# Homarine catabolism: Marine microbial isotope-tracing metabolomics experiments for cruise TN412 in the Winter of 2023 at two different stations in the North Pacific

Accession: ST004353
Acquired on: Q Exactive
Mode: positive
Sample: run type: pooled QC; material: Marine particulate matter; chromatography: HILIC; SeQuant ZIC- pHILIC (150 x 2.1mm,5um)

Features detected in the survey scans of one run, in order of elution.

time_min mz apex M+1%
8.51 93.045 4.0e4 -
8.51 230.140 3.9e4 -
8.51 245.150 3.1e4 -
8.54 205.097 6.8e4 -
8.57 166.975 2.9e4 -
8.59 172.116 2.0e5 -
8.59 113.109 1.2e5 -
8.59 201.025 5.5e4 -
8.60 137.082 1.2e5 -
8.60 123.067 1.0e5 -
8.60 202.108 4.6e4 -
8.62 188.071 9.1e4 -
8.62 166.050 4.8e4 -
8.63 127.073 1.0e5 -
8.63 340.348 3.6e4 -
8.63 111.044 3.2e4 -
8.65 347.145 4.8e4 -
8.65 225.079 3.2e4 -
8.67 186.113 1.8e5 -
8.67 113.109 1.2e5 -
8.67 143.048 5.3e4 -
8.67 122.097 2.9e4 -
8.68 112.062 6.2e4 -
8.68 355.368 3.9e4 -
8.68 98.985 3.3e4 -
8.68 115.095 3.1e4 -
8.70 188.038 3.9e4 -
8.70 257.267 3.4e4 -
8.70 225.021 3.1e4 -
8.71 176.128 1.0e5 -
8.71 189.123 3.5e4 -
8.71 318.112 3.2e4 -
8.73 219.047 2.9e4 -
8.74 112.051 1.7e5 -
8.81 120.972 7.6e4 -
8.81 266.075 4.3e4 -
8.81 154.086 3.5e4 -
8.81 106.066 3.0e4 -
8.82 182.067 2.5e5 10
8.82 244.093 1.1e5 -
8.84 210.058 4.3e4 -
8.84 207.059 3.4e4 -
8.85 112.051 2.6e5 -
8.85 143.082 1.8e5 -
8.85 176.105 1.0e5 -
8.85 185.092 8.6e4 -
8.85 356.191 5.0e4 -
8.85 355.055 3.2e4 -
8.85 111.117 3.1e4 -
8.87 181.122 2.0e5 -
8.87 112.175 3.7e4 -
8.87 94.546 3.7e4 -
8.87 124.004 2.9e4 -
8.88 382.130 3.1e4 -
8.90 175.108 2.5e5 -
8.90 170.118 2.3e5 -
8.90 158.081 1.6e5 17
8.90 180.118 4.1e4 -
8.90 77.039 4.0e4 -
8.90 112.421 3.0e4 -
8.93 243.593 3.0e4 -
8.94 209.084 1.4e5 -
8.94 174.113 5.4e4 -
8.94 163.110 4.4e4 -
8.94 221.084 3.1e4 -
8.96 141.051 3.3e5 -
8.96 274.057 1.3e5 -
8.99 74.061 2.8e5 -
8.99 285.144 2.1e5 -
8.99 100.076 1.7e5 -
8.99 180.124 1.7e5 -
8.99 114.055 8.8e4 -
8.99 88.051 8.6e4 -
8.99 228.124 7.8e4 -
8.99 96.045 6.8e4 -
8.99 93.045 6.6e4 -
8.99 72.045 6.3e4 -
9.00 195.088 3.5e5 -
9.00 139.087 3.4e5 -
9.00 232.119 3.4e5 -
9.00 195.124 3.1e5 -
9.00 103.087 3.0e5 -
9.00 143.082 3.0e5 -
9.00 94.046 2.9e5 -
9.00 150.066 2.8e5 -
9.00 123.056 2.7e5 -
9.00 100.040 2.6e5 -
9.00 129.066 2.5e5 -
9.00 141.066 2.4e5 -
9.00 144.077 2.3e5 -
9.00 87.056 2.3e5 -
9.00 233.114 2.3e5 -
9.00 85.040 2.3e5 -
9.00 236.114 2.3e5 -
9.00 157.097 2.2e5 -
9.00 111.067 2.1e5 -
9.00 135.067 2.1e5 -
9.00 96.056 1.9e5 -
9.00 127.050 1.7e5 -
9.00 231.135 1.7e5 -
9.00 81.045 1.6e5 -
9.00 60.045 1.4e5 -
9.00 141.102 1.4e5 -
9.00 273.146 1.3e5 -
9.00 244.119 1.3e5 -
9.00 237.146 1.3e5 -
9.00 206.140 1.2e5 -
9.00 191.129 1.1e5 -
9.00 217.108 1.1e5 -
9.00 132.102 1.0e5 -
9.00 197.115 9.9e4 -
9.00 198.124 9.2e4 -
9.00 270.147 9.0e4 -
9.00 230.140 8.9e4 -
9.00 245.150 8.1e4 -
9.00 76.076 7.8e4 -
9.00 279.158 7.6e4 -
9.00 257.152 7.6e4 -
9.00 141.113 7.5e4 -
9.00 186.944 7.2e4 -
9.00 105.067 6.9e4 -
9.00 170.129 6.9e4 -
9.00 82.066 5.6e4 -
9.02 175.042 8.2e4 -
9.02 206.025 4.3e4 -
9.03 325.088 1.1e5 -
9.03 162.984 5.3e4 -
9.03 163.075 3.6e4 -
9.05 146.118 2.3e5 -
9.05 275.091 2.2e5 -
9.05 105.074 1.5e5 -
9.05 255.120 1.1e5 -
9.05 175.036 6.4e4 -
9.05 385.126 3.8e4 -
9.05 140.004 3.7e4 -
9.05 122.081 3.3e4 -
9.05 286.148 3.3e4 -
9.05 313.000 3.2e4 -
9.06 190.013 3.3e5 -
9.06 113.109 1.3e5 -
9.06 183.028 6.2e4 -
9.06 101.026 3.7e4 -
9.06 192.011 3.6e4 -
9.06 303.106 3.0e4 -
9.08 168.069 2.6e5 -
9.08 135.030 1.1e5 -
9.08 96.081 8.3e4 -
9.08 201.196 5.0e4 -
9.08 294.952 4.2e4 -
9.08 212.033 4.2e4 -
9.08 185.077 4.2e4 -
9.08 318.112 3.8e4 -
9.08 199.181 3.5e4 -
9.08 98.985 3.0e4 -
9.09 89.108 3.5e4 -
9.09 222.112 3.0e4 -
9.09 118.123 3.0e4 -
9.11 276.054 4.0e4 -
9.11 166.980 2.9e4 -
9.13 122.007 1.6e5 -
9.13 333.081 4.4e4 -
9.13 149.117 3.8e4 -
9.13 95.019 3.0e4 -
9.13 237.987 2.8e4 -
9.14 340.029 4.0e4 -
9.14 228.232 3.9e4 -
9.14 423.183 3.3e4 -
9.14 199.041 2.8e4 -
9.16 241.003 3.3e4 -
9.16 150.027 3.2e4 -
9.16 190.050 3.0e4 -
9.17 182.032 3.9e4 -
9.19 165.114 3.5e5 -
9.19 180.102 3.3e5 16
9.19 108.056 3.3e5 -
9.19 111.092 3.3e5 -
9.19 176.093 3.0e5 -
9.19 111.056 3.0e5 -
9.19 207.124 2.9e5 -
9.19 232.119 2.5e5 -
9.19 109.076 2.4e5 -
9.19 195.088 2.0e5 -
9.19 173.092 1.8e5 -
9.19 233.114 1.5e5 -
9.19 112.051 1.4e5 -
9.19 111.067 1.3e5 -
9.19 157.097 1.2e5 -
9.19 98.061 1.0e5 -
9.19 228.124 6.3e4 -
9.19 96.045 5.6e4 -
9.19 189.123 5.2e4 -
9.19 239.150 4.2e4 -
9.19 187.108 4.1e4 -
9.19 261.121 3.6e4 -
9.19 128.071 3.5e4 -
9.20 147.047 2.9e5 -
9.20 103.087 2.5e5 -
9.20 87.056 1.8e5 -
9.20 90.092 1.2e5 -
9.20 276.093 4.4e4 -
9.20 119.083 4.2e4 -
9.20 239.021 3.5e4 -
9.20 259.008 3.3e4 -
9.22 127.087 3.3e5 -
9.22 126.103 3.2e5 -
9.22 153.077 2.9e5 -
9.22 100.040 2.3e5 -
9.22 188.093 2.1e5 -
9.22 129.066 1.8e5 -
9.22 134.071 1.7e5 -
9.22 195.124 1.6e5 -
9.22 139.018 1.6e5 -
9.22 99.092 1.6e5 -
9.22 123.056 1.6e5 -
9.22 129.102 1.5e5 -
9.22 96.056 1.5e5 -
9.22 172.108 1.4e5 -
9.22 69.045 1.3e5 -
9.22 155.081 1.2e5 -
9.22 100.087 9.6e4 -
9.22 71.061 9.6e4 -
9.22 121.076 6.6e4 -
9.22 169.072 6.3e4 -
9.22 154.990 6.2e4 -
9.22 105.067 6.0e4 -
9.22 141.113 4.9e4 -
9.22 60.058 3.4e4 -
9.22 139.123 3.4e4 -
9.22 223.987 3.2e4 -
9.23 74.061 2.3e5 -
9.23 272.134 5.9e4 -
9.23 293.063 4.4e4 -
9.25 130.061 4.7e4 -
9.26 181.031 1.4e5 -
9.26 488.177 4.8e4 -
9.28 72.081 3.2e5 -
9.28 113.109 1.3e5 -
9.28 166.072 1.2e5 -
9.28 166.086 8.1e4 -
9.28 116.107 4.8e4 -
9.28 225.021 4.1e4 -
9.29 309.041 2.8e5 -
9.29 165.067 9.0e4 -
9.29 228.134 6.4e4 -
9.31 234.185 3.8e4 -
9.31 112.062 3.7e4 -
9.31 318.112 3.0e4 -
9.32 95.050 8.0e4 -
9.32 124.897 5.7e4 -
9.32 324.077 4.9e4 -
9.32 256.166 4.0e4 -
9.32 353.936 3.6e4 -
9.32 368.067 3.1e4 -
9.32 337.983 3.0e4 -
9.32 261.121 2.9e4 -
9.34 130.086 7.8e4 -
9.35 90.092 1.1e5 -
9.37 198.124 8.3e4 -
9.38 288.862 4.1e4 -
9.38 492.324 3.2e4 -
9.38 335.985 3.1e4 -
9.40 124.898 7.2e4 -
9.42 210.145 3.0e5 -
9.42 209.142 1.0e5 -
9.42 126.895 8.1e4 -
9.42 368.098 3.2e4 -
9.42 219.047 3.0e4 -
9.43 224.095 5.0e4 -
9.43 174.113 4.3e4 -
9.43 168.066 3.1e4 -
9.45 165.152 6.6e4 -
9.45 84.045 4.6e4 -
9.45 71.061 4.1e4 -
9.45 166.050 3.1e4 -
9.45 610.699 3.1e4 -
9.45 208.138 3.0e4 -
9.46 511.892 3.7e4 -
9.46 509.894 3.2e4 -
9.46 134.081 2.9e4 -
9.46 171.138 2.9e4 -
9.48 109.102 3.8e4 -
9.48 108.081 2.9e4 -
9.49 99.067 3.5e5 -
9.49 149.082 3.4e5 -
9.49 163.098 3.2e5 -
9.49 125.071 3.1e5 -
9.49 84.056 3.1e5 -
9.49 102.067 3.0e5 -
9.49 113.071 2.9e5 -
9.49 175.098 2.7e5 -
9.49 85.077 2.6e5 -
9.49 152.082 2.5e5 -
9.49 167.093 2.5e5 -
9.49 138.066 2.5e5 -
9.49 178.108 2.3e5 -
9.49 111.056 2.2e5 -
9.49 117.066 2.1e5 -
9.49 156.077 2.1e5 -
9.49 165.114 2.1e5 -
9.49 220.119 2.0e5 -
9.49 202.109 2.0e5 -
9.49 139.098 2.0e5 -
9.49 109.076 1.9e5 -
9.49 128.082 1.9e5 -
9.49 176.093 1.8e5 -
9.49 166.098 1.8e5 -
9.49 100.051 1.8e5 -
9.49 148.087 1.7e5 -
9.49 111.092 1.7e5 -
9.49 108.056 1.6e5 -
9.49 114.066 1.5e5 -
9.49 195.088 1.5e5 -
9.49 138.103 1.5e5 -
9.49 206.103 1.4e5 -
9.49 153.077 1.4e5 -
9.49 134.071 1.3e5 -
9.49 173.082 1.3e5 -
9.49 192.124 1.3e5 -
9.49 115.087 1.3e5 -
9.49 131.082 1.3e5 -
9.49 188.093 1.3e5 -
9.49 127.087 1.2e5 -
9.49 164.082 1.2e5 -
9.49 89.071 1.1e5 -
9.49 234.135 1.0e5 -
9.49 236.114 1.0e5 -
9.49 141.066 1.0e5 -
9.49 123.055 9.9e4 -
9.49 233.114 9.7e4 -
9.49 96.056 9.6e4 -
9.49 145.097 9.5e4 -
9.49 246.135 8.6e4 -
9.49 177.077 8.5e4 -
9.49 87.092 8.3e4 -
9.49 129.066 8.2e4 -
9.49 135.067 8.1e4 -
9.49 127.050 7.5e4 -
9.49 195.124 7.4e4 -
9.49 107.061 7.4e4 -
9.49 172.109 7.1e4 -
9.49 229.120 6.3e4 -
9.49 120.056 6.1e4 -
9.49 194.092 5.0e4 -
9.49 125.090 4.7e4 -
9.49 228.124 4.7e4 -
9.49 245.150 4.6e4 -
9.49 144.077 4.6e4 -
9.49 85.040 4.5e4 -
9.49 223.096 4.3e4 -
9.49 162.077 4.0e4 -
9.49 130.061 3.7e4 -
9.49 304.248 3.6e4 -
9.51 146.081 9.8e4 -
9.51 127.074 6.5e4 -
9.51 300.804 5.3e4 -
9.51 339.833 3.5e4 -
9.51 64.016 3.3e4 -
9.52 298.806 4.9e4 -
9.52 414.939 3.2e4 -
9.54 113.109 1.1e5 -
9.54 312.888 6.9e4 -
9.54 246.993 5.3e4 -
9.55 121.032 8.2e4 -
9.55 607.742 6.6e4 -
9.55 244.878 3.0e4 -
9.57 116.985 1.1e5 -
9.57 399.755 8.7e4 -
9.57 395.759 7.6e4 -
9.57 506.793 7.6e4 -
9.57 204.965 5.6e4 -
9.57 510.790 4.3e4 -
9.57 504.795 4.3e4 -
9.58 227.980 2.1e5 12
9.58 397.757 1.2e5 -
9.58 95.050 7.1e4 -
9.58 313.143 5.3e4 -
9.58 223.063 5.0e4 -
9.58 414.120 4.8e4 -
9.58 112.062 2.9e4 -
9.60 605.744 7.5e4 -
9.60 603.746 6.9e4 -
9.60 508.791 5.6e4 -
9.60 111.081 2.9e4 -
9.62 186.954 1.4e5 -
9.62 184.956 1.2e5 -
9.62 170.118 7.6e4 -
9.62 310.890 6.7e4 -
9.62 442.192 6.0e4 -
9.62 317.831 4.7e4 -
9.62 290.269 3.8e4 -
9.62 581.576 3.3e4 -
9.63 114.987 1.2e5 -
9.63 412.941 4.3e4 -
9.63 257.267 4.2e4 -
9.63 240.109 3.8e4 -
9.63 401.752 3.6e4 -
9.66 207.069 1.0e5 -
9.66 182.067 3.1e4 -
9.68 248.991 5.9e4 -
9.68 285.904 4.4e4 -
